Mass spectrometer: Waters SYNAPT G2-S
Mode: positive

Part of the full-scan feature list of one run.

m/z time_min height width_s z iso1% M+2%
312.362 18.25 3.0e2 2 - - -
333.331 18.26 4.3e2 2 - - -
623.276 18.26 3.4e2 4 - - -
270.228 18.26 2.8e2 4 - - -
393.998 18.26 2.4e2 2 - - -
598.328 18.26 3.4e2 1 - - -
99.512 18.27 2.6e2 2 - - -
553.384 18.27 2.5e2 1 - - -
243.114 18.27 2.4e2 3 - - -
173.129 18.27 2.4e2 2 - - -
264.060 18.27 4.6e2 6 - - -
171.148 18.27 3.4e2 7 - - -
397.003 18.28 2.5e2 2 - - -
621.325 18.28 2.5e2 1 - - -
325.289 18.28 2.4e2 3 - - -
135.116 18.28 2.6e2 5 - - -
125.985 18.28 2.4e2 6 - - -
427.381 18.28 2.6e2 2 - - -
541.262 18.28 2.2e2 2 - - -
663.261 18.29 2.9e2 4 - - -
399.003 18.29 3.4e2 2 - - -
394.000 18.29 2.3e2 3 - - -
327.074 18.29 2.3e2 4 - - -
133.062 18.29 2.1e2 9 - - -
309.134 18.30 2.5e2 4 - - -
167.991 18.30 3.1e2 3 - - -
411.016 18.30 2.5e2 4 - - -
159.116 18.30 2.3e2 5 - - -
618.271 18.33 2.8e2 7 - - -
603.302 18.36 3.8e2 1 - - -
594.124 18.36 2.7e2 1 - - -
124.086 18.36 2.4e2 2 - - -
499.349 18.36 2.2e2 3 - - -
131.928 18.36 2.1e2 2 - - -
620.149 18.38 2.2e2 3 - - -
360.357 18.39 3.1e2 1 - - -
143.958 18.40 2.3e2 2 - - -
623.284 18.40 2.2e2 3 - - -
243.113 18.40 2.7e2 1 - - -
171.149 18.40 2.3e2 1 - - -
582.320 18.40 3.9e2 3 - - -
623.277 18.41 3.1e2 7 - - -
593.131 18.41 3.2e2 2 - - -
618.259 18.42 2.2e2 2 - - -
124.085 18.42 2.1e2 2 - - -
598.327 18.43 2.8e2 1 - - -
167.992 18.43 2.3e2 4 - - -
115.957 18.44 2.3e2 3 - - -
430.383 18.44 2.5e2 3 - - -
671.211 18.45 2.2e2 3 - - -
100.956 18.45 3.3e2 3 - - -
360.361 18.45 2.4e2 2 - - -
639.255 18.45 2.3e2 2 - - -
136.060 18.46 2.2e2 2 - - -
149.022 18.46 2.2e2 1 - - -
342.091 18.46 3.2e2 2 - - -
598.329 18.47 2.9e2 4 - - -
273.218 18.47 2.5e2 1 - - -
663.266 18.47 2.7e2 1 - - -
603.294 18.47 2.3e2 1 - - -
603.301 18.47 2.8e2 2 - - -
360.356 18.48 2.2e2 1 - - -
243.113 18.48 2.3e2 3 - - -
192.040 18.49 4.2e2 1 - - -
171.148 18.49 3.9e2 2 - - -
124.086 18.49 3.4e2 2 - - -
499.350 18.49 2.6e2 2 - - -
618.272 18.50 3.2e2 5 - - -
312.358 18.50 2.6e2 2 - - -
1157.620 18.50 2.2e2 1 - - -
99.512 18.51 2.8e2 1 - - -
310.306 18.51 2.6e2 1 - - -
444.398 18.52 3.7e2 1 - - -
327.074 18.52 2.8e2 1 - - -
671.205 18.52 2.3e2 6 - - -
399.003 18.53 2.2e2 3 - - -
621.321 18.56 4.0e2 4 - - -
100.955 18.57 3.9e2 3 - - -
310.307 18.58 3.4e2 7 - - -
360.357 18.58 3.3e2 4 - - -
603.292 18.58 3.2e2 3 - - -
96.960 18.58 3.0e2 4 - - -
167.991 18.58 2.4e2 3 - - -
593.124 18.58 3.7e2 1 - - -
310.204 18.58 2.4e2 2 - - -
100.956 18.59 4.1e2 7 - - -
569.296 18.59 2.2e2 4 - - -
619.269 18.59 2.2e2 2 - - -
603.303 18.59 3.5e2 1 - - -
395.200 18.59 2.2e2 2 - - -
618.268 18.60 3.9e2 4 - - -
623.279 18.60 3.1e2 5 - - -
315.171 18.60 2.6e2 5 - - -
133.063 18.60 3.6e2 1 - - -
496.199 18.61 3.6e2 2 - - -
135.925 18.61 3.2e2 3 - - -
411.013 18.61 2.2e2 3 - - -
264.061 18.61 3.9e2 7 - - -
598.328 18.61 3.4e2 2 - - -
236.165 18.61 2.5e2 2 - - -
